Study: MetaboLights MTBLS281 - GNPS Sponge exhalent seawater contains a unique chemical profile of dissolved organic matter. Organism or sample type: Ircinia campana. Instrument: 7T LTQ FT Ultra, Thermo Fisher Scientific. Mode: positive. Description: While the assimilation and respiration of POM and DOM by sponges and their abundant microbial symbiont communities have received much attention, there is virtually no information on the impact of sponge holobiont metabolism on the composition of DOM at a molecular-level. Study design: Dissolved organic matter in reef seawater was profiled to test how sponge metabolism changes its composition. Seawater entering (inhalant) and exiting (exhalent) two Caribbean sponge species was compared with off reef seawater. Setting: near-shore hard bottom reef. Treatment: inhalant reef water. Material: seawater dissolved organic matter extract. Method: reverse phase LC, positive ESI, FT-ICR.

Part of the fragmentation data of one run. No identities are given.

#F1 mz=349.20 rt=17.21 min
332.0915: 6
331.0734: 100
330.2501: 7
321.2824: 4
316.9763: 4
313.1378: 21
305.2137: 5
303.1919: 11
293.1389: 4
289.2151: 6
287.1866: 7
285.0797: 10
269.1906: 4
267.2568: 22
261.1082: 3
221.9518: 4
215.0717: 3
149.0912: 3

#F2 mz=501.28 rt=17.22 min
484.1408: 11
483.1425: 100
473.0246: 5
465.1154: 21
457.2673: 8
456.0958: 4
455.2246: 15
447.0368: 4
441.1568: 4
438.1945: 6
437.1989: 10
421.3383: 3
409.1812: 3
401.2190: 3
393.3352: 3
387.3143: 4
373.0547: 12
355.1305: 3

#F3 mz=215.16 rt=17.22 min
197.0475: 100
187.0304: 17
179.0958: 5
173.0700: 7
169.0615: 6
159.1081: 7

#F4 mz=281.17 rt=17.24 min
264.0469: 7
263.0827: 100
253.1250: 11
249.1662: 4
245.2223: 15
239.1044: 8
237.1762: 5
235.1345: 19
225.1745: 3
221.1229: 8
219.1505: 4
216.9667: 4
205.2247: 3
193.0924: 3
179.1016: 2
177.2310: 3
152.9428: 2
151.1841: 3

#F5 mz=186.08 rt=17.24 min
170.1935: 3
168.9950: 2
168.0132: 100
158.1665: 4
154.0823: 4
144.0980: 34
142.9892: 3
141.9793: 4
140.9811: 3
140.0422: 4
138.1089: 10
130.1301: 3
127.0947: 4
125.9552: 18
124.0043: 5

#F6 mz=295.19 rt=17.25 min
277.9754: 4
277.0338: 100
267.1371: 10
263.0721: 8
259.1107: 18
253.0656: 4
251.2261: 3
249.0443: 15
235.1810: 7
233.1794: 3
231.1369: 3
224.1761: 2
217.2705: 3
215.0068: 2
207.1108: 3
189.0810: 3
181.1345: 4
167.1170: 3

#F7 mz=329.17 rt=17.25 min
314.9799: 3
311.9510: 4
311.0807: 100
301.1253: 5
293.1964: 14
287.0421: 4
284.1313: 4
283.0755: 18
269.1601: 4
257.1850: 3
255.0950: 4
247.1750: 3
241.0318: 5
239.1677: 3
231.1177: 5
227.0199: 4
225.9799: 4
216.9734: 3

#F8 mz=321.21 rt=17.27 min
304.1114: 6
303.1443: 100
292.9986: 5
291.2090: 3
285.0531: 28
279.2034: 5
277.2479: 5
275.1139: 27
267.3044: 5
263.0588: 5
261.1191: 8
257.3150: 6
246.9988: 5
243.1856: 6
221.0548: 3
215.1242: 7
189.1302: 3
163.0436: 3

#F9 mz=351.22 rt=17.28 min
334.2138: 3
333.0927: 100
315.0292: 11
307.3135: 5
305.0412: 13
295.2875: 3
293.1127: 5
291.1091: 5
289.1544: 3
287.1978: 5
277.0916: 2
273.0810: 4
251.2429: 3
249.2568: 3
205.1527: 3

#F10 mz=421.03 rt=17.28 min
404.0753: 9
403.0085: 100
402.2124: 37
393.2296: 7
392.6654: 6
385.1316: 17
384.1723: 10
379.2228: 5
377.1574: 8
376.2994: 12
375.1751: 19
360.1523: 6
357.3848: 6
356.8830: 15
339.1326: 6
293.1941: 15
251.0488: 7
227.1598: 5

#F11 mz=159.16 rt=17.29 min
140.9072: 7
130.9758: 6
116.9619: 9
116.0141: 6
103.0006: 71
102.0060: 100
96.8835: 5

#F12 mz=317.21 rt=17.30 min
301.1999: 4
299.0415: 100
289.1950: 12
281.1595: 18
273.1644: 9
271.1739: 57
261.1188: 9
257.1097: 10
253.1438: 18
243.1187: 8
239.2261: 5
229.0827: 4
201.0310: 4
189.1702: 5
175.0835: 11
161.0176: 4
149.0119: 6
147.1423: 4

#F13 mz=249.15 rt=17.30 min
234.2590: 3
232.1029: 3
231.0614: 100
228.8511: 4
221.0705: 5
219.1820: 4
213.0356: 6
207.0672: 10
205.0929: 5
203.0722: 16
189.1226: 10
187.0756: 3
185.1607: 4
175.0364: 5
170.9747: 3
162.9715: 3
157.1827: 4
119.0089: 3

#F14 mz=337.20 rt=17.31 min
319.9926: 8
319.0958: 100
302.3465: 5
301.1552: 26
295.2772: 9
293.1743: 5
291.2358: 16
283.2986: 5
276.9850: 10
274.9923: 4
273.1227: 5
263.2054: 4
259.0623: 7
255.3001: 4
249.1266: 4
237.0574: 5
235.2524: 5
227.1533: 4

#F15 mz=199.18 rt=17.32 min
187.2025: 8
184.1410: 11
181.0230: 100
171.0809: 21
163.1135: 12
157.9147: 11
156.9705: 29
154.9140: 13
153.0513: 21
143.1270: 15
120.9866: 7
111.9594: 7
100.0245: 10
98.0222: 9
97.0210: 11
96.0791: 9
86.0894: 9
69.0695: 7

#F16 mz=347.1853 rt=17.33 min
330.1087: 3
329.0622: 100
328.2182: 8
319.0919: 4
311.1502: 17
303.0887: 3
301.1177: 16
287.1538: 8
285.1055: 4
283.2373: 10
269.1851: 3
267.1995: 4
265.0679: 12
259.0928: 3
255.1276: 5
230.9904: 3
221.0292: 3
209.0263: 6

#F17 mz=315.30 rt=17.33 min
297.1271: 100
287.0414: 7
279.0864: 13
273.0683: 7
271.1324: 10
270.1738: 6
269.1026: 19
259.2084: 6
257.1074: 8
255.0797: 5
251.3017: 5
243.1937: 6
241.1264: 8
237.1318: 4
187.0454: 8
183.0263: 6
172.9218: 4
158.0717: 95

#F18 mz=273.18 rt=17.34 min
255.0473: 100
245.0083: 14
241.1711: 4
237.1069: 31
231.2005: 6
229.0944: 6
227.0885: 18
215.1381: 9
213.0889: 10
210.9799: 4
199.1352: 9
197.1927: 4
185.1438: 4
175.0069: 5
171.1752: 4
161.0690: 7
157.0950: 4
123.0927: 4

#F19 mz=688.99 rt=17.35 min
671.1264: 79
670.2386: 100
656.6006: 18
653.5056: 20
652.6396: 14
645.4572: 7
644.0546: 8
643.0529: 9
627.0491: 7
626.1370: 21
609.1178: 16
607.1429: 7
561.0475: 5
560.2272: 6
544.2310: 7
516.2755: 6
491.2400: 6
391.9770: 5

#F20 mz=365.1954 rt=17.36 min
348.1234: 8
347.0829: 100
346.2247: 15
334.8729: 3
332.9911: 6
329.1397: 17
328.0787: 3
321.0212: 4
320.2249: 7
319.1199: 9
311.3070: 4
305.2225: 8
303.3495: 5
300.9939: 3
287.2425: 3
225.0005: 3
221.0432: 3
207.2081: 3

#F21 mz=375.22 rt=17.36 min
358.1207: 4
357.0953: 100
356.2148: 11
347.1167: 5
339.2693: 20
331.3026: 4
330.1263: 8
329.2208: 11
315.1367: 9
313.2290: 4
311.2554: 5
301.0933: 3
300.3232: 3
296.9828: 3
295.1883: 4
292.9321: 3
287.1087: 3
230.2603: 4

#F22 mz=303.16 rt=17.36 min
286.1719: 6
285.1141: 100
284.1373: 5
275.0884: 6
267.1262: 9
261.1026: 8
260.0650: 4
259.1248: 5
256.9919: 15
247.2109: 7
244.9476: 4
242.9780: 14
239.1106: 5
227.2039: 4
216.9377: 4
215.0661: 6
203.1048: 5
161.0880: 4

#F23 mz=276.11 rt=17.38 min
259.1088: 20
258.0746: 100
257.1751: 14
247.9554: 8
244.1340: 4
241.1119: 4
240.2993: 6
233.9757: 8
232.2457: 16
231.1493: 7
230.1941: 16
219.8493: 8
216.0619: 6
215.0665: 6
192.1193: 5
173.0758: 5
170.9114: 4
161.1122: 4

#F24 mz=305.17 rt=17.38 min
287.0142: 100
286.0921: 3
277.1143: 9
269.1344: 18
263.0334: 6
261.1736: 5
259.1131: 29
248.9889: 4
247.1535: 5
245.0082: 11
243.1781: 4
241.2081: 4
227.0783: 4
217.1636: 3
215.1756: 4
203.0809: 11
201.0754: 4
187.0457: 3

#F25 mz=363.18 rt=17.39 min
346.0125: 4
345.1340: 100
344.2592: 12
335.1349: 4
331.1541: 4
327.1399: 14
319.2285: 3
318.0929: 4
317.2126: 10
309.1481: 4
303.1441: 5
299.1714: 6
289.1521: 3
281.2766: 3
271.2356: 3
236.2262: 2

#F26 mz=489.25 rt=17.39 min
472.2018: 11
471.1081: 100
470.3156: 15
453.2181: 29
445.3383: 6
444.1348: 8
443.1130: 19
435.0724: 8
433.1198: 8
429.1482: 6
427.1883: 6
425.3015: 9
415.1889: 25
397.2378: 17
374.1278: 5
361.1213: 15
343.0566: 5
315.1870: 7

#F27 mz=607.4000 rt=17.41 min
607.4042: 100
597.8748: 4
589.9729: 11
589.0706: 83
575.2466: 4
572.1295: 9
571.2193: 15
564.3107: 8
563.2330: 5
562.1599: 6
561.0483: 8
549.1446: 5
545.4230: 6
543.0305: 5
535.1405: 4
525.0109: 4
493.0333: 5
451.2327: 5

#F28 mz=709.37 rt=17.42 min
693.1238: 8
692.1342: 19
691.0565: 100
674.0054: 23
673.0498: 31
669.3115: 9
664.9557: 18
655.2034: 12
651.5783: 14
648.9997: 8
647.3110: 19
645.9747: 9
603.9459: 13
582.2673: 11
581.4120: 26
535.5490: 8
381.0626: 9
287.0588: 7

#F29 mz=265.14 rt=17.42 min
248.0702: 4
247.1520: 100
237.2453: 8
232.9628: 3
228.9982: 9
223.1305: 7
221.0627: 5
219.0610: 20
209.0044: 5
205.1398: 16
153.1167: 2

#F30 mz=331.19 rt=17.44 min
314.1295: 3
313.0432: 100
303.0585: 11
298.8804: 6
295.2803: 16
289.1461: 5
287.1120: 4
286.3256: 4
285.0805: 21
283.2476: 3
273.1620: 5
271.1875: 9
269.1137: 5
267.2374: 9
257.1252: 3
243.2334: 4
225.1220: 3
203.0822: 3

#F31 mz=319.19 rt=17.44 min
301.0922: 100
291.1430: 5
283.1493: 14
277.1042: 4
275.0587: 5
273.1941: 13
265.0119: 5
263.0593: 3
261.0912: 2
259.0988: 10
257.1227: 3
255.0953: 4
245.0563: 8
241.1371: 3
231.1716: 2
225.1513: 2
203.1040: 5
163.0842: 2

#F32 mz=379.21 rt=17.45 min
362.2293: 5
361.1339: 100
360.0081: 3
351.4038: 3
347.1811: 3
343.1217: 21
337.1243: 4
335.2945: 6
334.0338: 7
333.2751: 14
319.1531: 8
316.3766: 3
315.0742: 3
307.0662: 3
304.9372: 3
275.1708: 3
267.1414: 3
260.1920: 3

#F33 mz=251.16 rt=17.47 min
233.9682: 5
233.0624: 100
223.1357: 5
220.8508: 2
215.1680: 14
209.0843: 8
207.1943: 4
206.0380: 2
205.0878: 15
193.1245: 4
191.0439: 8
189.2016: 6
187.0424: 3
179.1341: 3
177.0734: 3
163.0838: 2
161.1458: 2
159.1271: 2

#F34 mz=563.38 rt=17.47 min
545.8492: 9
545.0380: 100
544.2806: 9
531.0587: 5
527.9271: 5
527.1183: 24
519.1861: 5
517.3920: 15
505.2726: 13
504.2106: 9
503.0839: 7
501.3384: 5
499.3953: 7
484.5394: 6
475.1380: 5
438.9415: 5
345.0934: 5
293.0233: 7

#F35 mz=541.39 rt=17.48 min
523.9747: 14
523.1772: 100
508.7927: 9
505.3311: 15
504.7924: 8
497.2540: 20
496.2278: 5
495.2008: 19
481.1896: 7
467.2174: 6
463.1993: 6
461.0160: 6
459.2437: 6
377.3864: 8
349.0203: 7
339.2302: 6
329.2613: 6
325.1212: 5

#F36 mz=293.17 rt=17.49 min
276.2060: 4
275.0863: 100
265.1461: 5
261.1384: 4
257.1960: 15
251.0074: 4
250.2230: 4
248.0197: 4
247.1208: 20
239.1297: 3
237.0943: 5
235.0741: 4
233.1216: 10
231.0767: 4
229.1995: 3
220.1770: 6
219.1413: 15
199.0834: 10

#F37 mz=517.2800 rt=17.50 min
500.2112: 16
499.0786: 100
489.0011: 4
486.3095: 4
481.4167: 12
480.6612: 3
478.9360: 4
473.3946: 5
471.8112: 4
471.2401: 14
463.2432: 7
457.2592: 5
455.2714: 7
453.1402: 6
389.2455: 9
381.1167: 4
371.1413: 5
265.1821: 3

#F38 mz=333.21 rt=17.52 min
315.1188: 100
305.0601: 7
301.1208: 5
297.0702: 23
291.2055: 3
289.1463: 7
287.1149: 16
277.2899: 5
273.0824: 9
271.1789: 5
269.1177: 7
245.2681: 3
241.0266: 4
233.1695: 3
217.1139: 3
214.8793: 4
149.0317: 3
144.0041: 8

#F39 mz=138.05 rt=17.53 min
121.0735: 12
119.9687: 13
110.9834: 12
110.0233: 6
95.9490: 100
92.0518: 8
82.0994: 4
56.9916: 2

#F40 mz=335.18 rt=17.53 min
317.8767: 3
317.0252: 100
299.0617: 14
293.1997: 3
291.0671: 2
289.0504: 12
281.0948: 4
277.0539: 4
275.0932: 6
273.2321: 2
271.0855: 6
261.1864: 3
247.1897: 4
243.1140: 3
209.1447: 2
180.9519: 2

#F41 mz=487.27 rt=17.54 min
470.2034: 5
469.2177: 100
468.4213: 14
459.4362: 5
455.1270: 6
452.0994: 4
451.1835: 23
443.1024: 8
442.1989: 6
441.0992: 20
433.1965: 4
429.0438: 7
425.4843: 6
423.2008: 8
414.9241: 4
405.2980: 5
359.1102: 6
297.2471: 5

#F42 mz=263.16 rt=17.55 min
246.1497: 4
245.1132: 100
235.0321: 9
227.0822: 6
221.1281: 8
219.2311: 5
217.1054: 24
207.0609: 13
205.1520: 4
203.0244: 19
200.9217: 6
199.0528: 5
189.0901: 11
185.1416: 7
175.0942: 8
173.1809: 4
161.0486: 8
147.1414: 5

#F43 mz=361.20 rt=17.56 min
344.0307: 3
343.0150: 100
342.1483: 10
332.9367: 7
329.1042: 3
325.2617: 17
317.0922: 5
316.1250: 5
315.0692: 20
303.0753: 4
301.1890: 10
299.2048: 4
297.2859: 5
287.2668: 3
283.2832: 4
271.1766: 5
234.1301: 3
233.1214: 5

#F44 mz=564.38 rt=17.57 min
547.1927: 41
546.1824: 100
536.0469: 7
529.2891: 14
528.2281: 9
519.3442: 30
518.1251: 15
511.2008: 7
505.3868: 7
502.3959: 6
501.0406: 17
487.4143: 6
483.2686: 4
477.9409: 5
437.2074: 5
420.8575: 9
389.2274: 7
317.1879: 8

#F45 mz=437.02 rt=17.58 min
419.7497: 5
419.0310: 100
418.1098: 30
408.8351: 4
401.0712: 12
400.3121: 4
393.0428: 5
392.0896: 4
391.0552: 21
390.3270: 3
377.1525: 2
373.2310: 12
310.2291: 5
309.1009: 3
292.1331: 14
291.1350: 47
274.2811: 8
232.0088: 3

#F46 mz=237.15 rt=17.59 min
219.0951: 100
209.1411: 7
205.1496: 4
201.1589: 9
195.1094: 77
191.1425: 12
181.1572: 5
179.1332: 10
178.1622: 5
177.0364: 14
173.1136: 5
163.1843: 5
161.0837: 7
158.9715: 5
149.1348: 6
136.9587: 6
134.9883: 5
120.9329: 5

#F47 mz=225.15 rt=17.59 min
210.2099: 3
208.1162: 68
207.0468: 73
197.0876: 8
196.2184: 3
183.1770: 8
182.0222: 3
181.0131: 4
179.1275: 100
169.1958: 4
167.1901: 4
165.0512: 16
151.0011: 3
147.0977: 4
137.0907: 12
135.0245: 4
109.1209: 5
80.9750: 5

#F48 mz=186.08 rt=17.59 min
170.9774: 3
169.1010: 3
168.0751: 100
158.0865: 5
155.9309: 2
150.1881: 4
144.9413: 3
143.9847: 36
142.0618: 8
140.0565: 9
138.0534: 7
129.9353: 3
127.0693: 11
126.0371: 22
104.0617: 2

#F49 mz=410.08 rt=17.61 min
393.0358: 18
392.0865: 57
391.1953: 70
382.3738: 7
375.1774: 10
374.3263: 14
373.0745: 8
367.0254: 8
366.0638: 10
365.0074: 100
364.0669: 14
361.2949: 10
350.9904: 7
346.9148: 8
338.8625: 8
333.0282: 7
331.2336: 7
329.1822: 7

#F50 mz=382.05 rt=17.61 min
364.9650: 100
364.1422: 36
363.0895: 10
347.0825: 4
346.3474: 4
337.2272: 8
336.0565: 5
322.1256: 4
321.1279: 2
320.3142: 3
318.9757: 9
318.3220: 3
247.0038: 2
240.0848: 3
217.0363: 2

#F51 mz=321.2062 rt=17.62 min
303.1251: 100
293.0233: 3
285.0671: 17
279.2140: 6
277.1874: 3
275.1980: 14
265.1051: 2
263.2186: 3
261.0961: 7
257.1894: 4
245.1320: 2
243.2113: 4
235.1544: 3
233.1269: 2
215.0900: 3
209.1250: 2
180.1682: 3
151.1230: 2

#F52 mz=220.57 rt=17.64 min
205.1541: 11
204.1974: 22
203.0146: 100
202.0788: 85
193.1118: 31
192.1638: 19
189.1264: 10
186.9712: 9
178.9556: 25
178.0506: 23
177.1369: 21
175.0417: 24
174.1268: 10
165.0565: 10
163.1229: 21
161.9610: 13
161.0774: 21
147.0646: 13

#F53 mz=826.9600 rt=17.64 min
809.6647: 81
809.0139: 42
808.3101: 100
791.0417: 49
790.2672: 31
787.7428: 28
746.3027: 18
745.0546: 21
743.0009: 18
699.2025: 17
658.3085: 40
657.0352: 16
653.4080: 18
635.3143: 20
627.9517: 22
542.4043: 42
493.3414: 32
336.8317: 20

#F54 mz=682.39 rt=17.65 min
665.1179: 27
664.2432: 100
650.1253: 9
646.8835: 20
646.2108: 19
639.6700: 8
638.2341: 19
619.0593: 6
605.1397: 6
600.8915: 5
523.3489: 5
486.9958: 6
483.1811: 6
394.1747: 5
371.3045: 11
369.1537: 8
340.2554: 6
277.2587: 6

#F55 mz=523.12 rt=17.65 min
513.4489: 5
506.2637: 12
505.0230: 100
504.1665: 13
491.3478: 5
488.2276: 4
487.0181: 34
477.8977: 5
477.1690: 10
469.2668: 11
463.1643: 6
460.0917: 10
459.0960: 10
445.1747: 5
435.0293: 8
423.1679: 7
395.1605: 6
394.3003: 5

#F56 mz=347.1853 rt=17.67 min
329.1125: 100
328.1050: 5
319.0401: 2
311.1366: 13
303.1668: 3
301.2120: 10
289.2522: 3
287.1588: 5
285.3314: 2
269.1988: 3
255.2099: 3
249.1577: 2

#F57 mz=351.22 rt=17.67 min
334.1396: 7
333.0879: 100
323.2606: 4
319.2820: 5
315.1927: 18
309.3391: 3
308.0908: 5
307.2189: 5
306.0816: 7
305.0325: 21
297.1562: 4
291.1086: 9
288.1642: 6
287.2055: 9
273.1860: 3
263.0254: 6
235.1068: 4
224.1915: 3

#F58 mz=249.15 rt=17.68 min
232.0612: 5
231.0145: 100
221.2567: 11
218.8422: 3
217.1736: 6
213.1731: 7
207.1703: 10
204.9024: 4
203.1633: 26
193.0956: 6
189.0568: 11
187.0917: 7
177.1437: 3
148.8916: 3
147.0782: 3
136.9999: 3
123.0648: 3
119.1482: 3

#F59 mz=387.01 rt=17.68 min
369.1494: 100
368.1212: 43
359.0790: 8
358.2197: 6
351.0441: 10
350.1174: 5
345.1311: 4
343.0560: 5
341.1364: 19
327.2384: 7
326.3654: 4
325.1068: 5
323.2620: 7
315.2061: 4
313.0613: 8
295.2731: 4
271.2262: 4
237.1523: 4

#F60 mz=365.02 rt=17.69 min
348.0743: 3
346.9990: 100
345.9302: 15
336.8230: 4
329.0528: 14
322.8788: 13
319.1447: 16
306.8965: 15
305.1212: 6
287.1232: 3
249.2154: 4
248.0523: 5
237.0480: 7
220.0079: 18
202.0240: 7
195.0645: 2
125.0088: 25
106.9494: 6
